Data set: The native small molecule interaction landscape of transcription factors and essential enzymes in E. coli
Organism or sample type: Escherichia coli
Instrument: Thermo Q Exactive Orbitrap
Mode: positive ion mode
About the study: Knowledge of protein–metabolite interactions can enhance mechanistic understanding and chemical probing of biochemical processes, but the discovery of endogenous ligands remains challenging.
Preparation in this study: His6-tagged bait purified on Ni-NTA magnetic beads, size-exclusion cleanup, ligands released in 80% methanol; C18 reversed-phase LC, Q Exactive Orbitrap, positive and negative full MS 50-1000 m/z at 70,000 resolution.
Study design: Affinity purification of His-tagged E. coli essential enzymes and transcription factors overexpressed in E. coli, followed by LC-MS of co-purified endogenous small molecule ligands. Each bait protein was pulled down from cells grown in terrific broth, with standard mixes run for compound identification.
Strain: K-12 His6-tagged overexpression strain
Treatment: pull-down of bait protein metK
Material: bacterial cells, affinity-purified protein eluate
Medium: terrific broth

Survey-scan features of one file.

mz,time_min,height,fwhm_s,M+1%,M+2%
1280.833,8.40,5.3e5,6,91,-
1325.863,8.40,3.4e5,5,-,-
1397.948,8.40,3.2e5,5,-,-
1178.819,8.42,8.5e5,6,-,-
1090.770,8.42,6.9e5,7,35,-
1134.794,8.42,6.6e5,5,-,-
982.700,8.42,4.4e5,5,-,-
938.674,8.44,7.7e5,5,78,-
954.669,8.44,4.0e5,6,68,-
234.854,8.44,1.4e5,6,-,-
240.221,8.44,1.3e5,6,-,-
850.622,8.46,3.4e6,5,54,17
866.617,8.46,2.0e6,6,56,-
894.648,8.46,1.7e6,6,52,-
910.643,8.46,1.1e6,6,43,-
1014.697,8.46,7.3e5,5,58,-
970.672,8.46,6.6e5,5,-,-
1058.723,8.46,5.8e5,6,-,-
1074.718,8.46,4.9e5,7,56,-
1102.749,8.46,4.7e5,7,-,-
1030.692,8.46,4.6e5,8,-,-
926.645,8.46,4.5e5,5,-,-
986.665,8.46,4.4e5,5,-,-
1146.775,8.46,4.1e5,5,-,-
1235.855,8.46,3.4e5,5,-,-
1104.784,8.46,2.5e5,5,-,-
942.640,8.46,2.1e5,11,-,-
806.596,8.48,4.8e6,6,50,11
822.591,8.48,3.4e6,6,39,-
792.580,8.48,3.2e5,6,-,-
1148.813,8.48,1.8e5,6,-,-
762.570,8.50,8.3e6,5,45,15
778.565,8.50,4.9e6,6,52,16
748.555,8.50,8.4e5,5,-,-
727.458,8.50,3.3e5,5,-,-
718.544,8.52,1.3e7,5,47,11
734.539,8.52,7.6e6,6,49,12
704.529,8.52,8.6e5,5,51,-
223.254,8.52,7.3e5,22,-,-
683.433,8.52,6.0e5,5,-,-
450.319,8.52,2.7e5,8,-,-
532.421,8.52,2.3e5,16,-,-
249.253,8.52,2.0e5,26,-,-
155.154,8.52,1.9e5,10,-,-
674.518,8.54,1.3e7,5,39,9
690.513,8.54,7.2e6,6,45,12
646.487,8.54,5.8e6,6,40,10
660.503,8.54,1.5e6,5,28,-
118.158,8.54,1.3e6,15,-,-
595.380,8.54,1.1e6,5,-,-
616.477,8.54,1.1e6,5,40,-
639.406,8.54,8.5e5,6,-,-
235.336,8.54,8.0e5,22,-,-
655.380,8.54,6.6e5,7,-,-
699.406,8.54,3.5e5,5,-,-
630.492,8.56,8.9e6,6,35,11
602.461,8.56,2.8e6,6,37,-
558.435,8.56,1.5e6,6,-,-
572.451,8.56,8.5e5,6,-,-
298.346,8.56,5.7e5,20,-,-
333.204,8.56,3.8e5,37,-,-
507.328,8.56,3.6e5,8,-,-
586.466,8.58,2.5e6,6,46,-
118.150,8.60,3.2e5,9,-,-
118.259,8.62,3.8e5,27,-,-
301.214,8.64,8.7e5,23,-,-
1377.092,8.66,1.8e5,7,-,-
748.555,8.68,5.5e5,9,-,-
776.586,8.68,4.6e5,8,52,-
285.289,8.69,1.0e6,9,-,-
820.612,8.69,2.8e5,5,-,-
732.560,8.71,5.5e5,10,56,-
688.534,8.71,5.3e5,10,53,-
792.581,8.71,3.8e5,8,-,-
705.532,8.71,1.7e5,8,-,-
118.088,8.73,1.9e6,15,-,-
317.210,8.73,8.5e5,28,-,-
503.399,8.73,6.2e5,15,-,-
644.508,8.73,3.7e5,8,-,-
504.391,8.73,2.6e5,20,-,-
118.156,8.75,1.7e6,12,-,-
807.620,8.75,2.2e5,8,-,-
164.143,8.75,1.8e5,7,-,-
269.185,8.77,4.9e5,35,-,-
128.143,8.77,3.4e5,10,-,-
118.020,8.79,3.0e5,57,-,-
235.333,8.83,1.5e6,31,-,-
118.157,8.85,2.1e6,16,-,-
738.424,8.87,9.7e6,5,38,-
754.418,8.87,7.2e6,5,48,-
118.087,8.87,1.3e6,9,-,-
238.246,8.91,7.7e5,38,-,-
503.387,8.91,5.8e5,12,-,-
421.272,8.91,3.3e5,30,-,-
502.413,8.91,2.4e5,7,-,-
321.183,8.93,4.4e5,28,-,-
118.225,8.93,2.8e5,12,-,-
532.421,8.93,2.0e5,29,-,-
118.088,8.97,1.9e6,9,-,-
235.140,8.98,1.3e6,62,-,-
546.436,8.98,2.5e5,24,-,-
155.154,9.00,3.7e5,59,-,-
487.392,9.00,2.3e5,29,-,-
118.090,9.02,1.1e6,8,-,-
118.155,9.04,1.5e6,13,-,-
235.331,9.06,1.0e6,17,-,-
238.246,9.10,6.9e5,32,-,-
278.251,9.10,2.8e5,9,-,-
118.224,9.10,2.6e5,5,-,-
632.526,9.12,1.6e5,6,-,-
118.088,9.16,1.8e6,19,-,-
222.148,9.16,2.8e5,15,-,-
118.087,9.18,1.0e6,8,-,-
118.225,9.18,2.7e5,14,-,-
118.156,9.20,1.9e6,21,-,-
117.986,9.26,3.7e5,14,-,-
1377.092,9.26,2.6e5,27,-,-
487.405,9.26,2.5e5,50,-,-
240.222,9.26,2.0e5,22,-,-
173.164,9.26,1.8e5,15,-,-
471.410,9.27,2.5e5,16,-,-
235.144,9.29,1.1e6,19,-,-
518.311,9.31,2.1e5,12,-,-
307.258,9.33,2.6e5,9,-,-
156.078,9.39,1.5e6,7,-,-
121.130,9.39,2.6e5,14,-,-
164.143,9.43,2.1e5,10,-,-
118.259,9.45,3.6e5,38,-,-
118.094,9.45,3.2e5,7,-,-
118.225,9.45,2.6e5,13,-,-
118.090,9.47,7.7e5,10,-,-
472.401,9.47,1.8e5,6,-,-
118.157,9.49,1.8e6,10,-,-
235.332,9.49,1.2e6,30,-,-
317.209,9.49,2.8e5,24,-,-
504.391,9.49,1.8e5,7,-,-
222.148,9.51,2.3e5,10,-,-
199.216,9.54,2.4e5,12,-,-
118.088,9.60,1.7e6,28,-,-
240.222,9.62,1.7e5,14,-,-
140.104,9.64,4.2e6,5,-,-
156.078,9.64,2.8e6,7,-,-
257.219,9.64,1.3e6,10,-,-
164.143,9.68,2.8e5,9,-,-
504.391,9.68,2.8e5,12,-,-
118.091,9.70,4.0e5,7,-,-
240.222,9.76,2.1e5,16,-,-
313.320,9.78,1.3e6,12,27,-
235.144,9.78,7.8e5,12,-,-
118.153,9.81,2.0e5,10,-,-
249.253,9.85,1.8e5,8,-,-
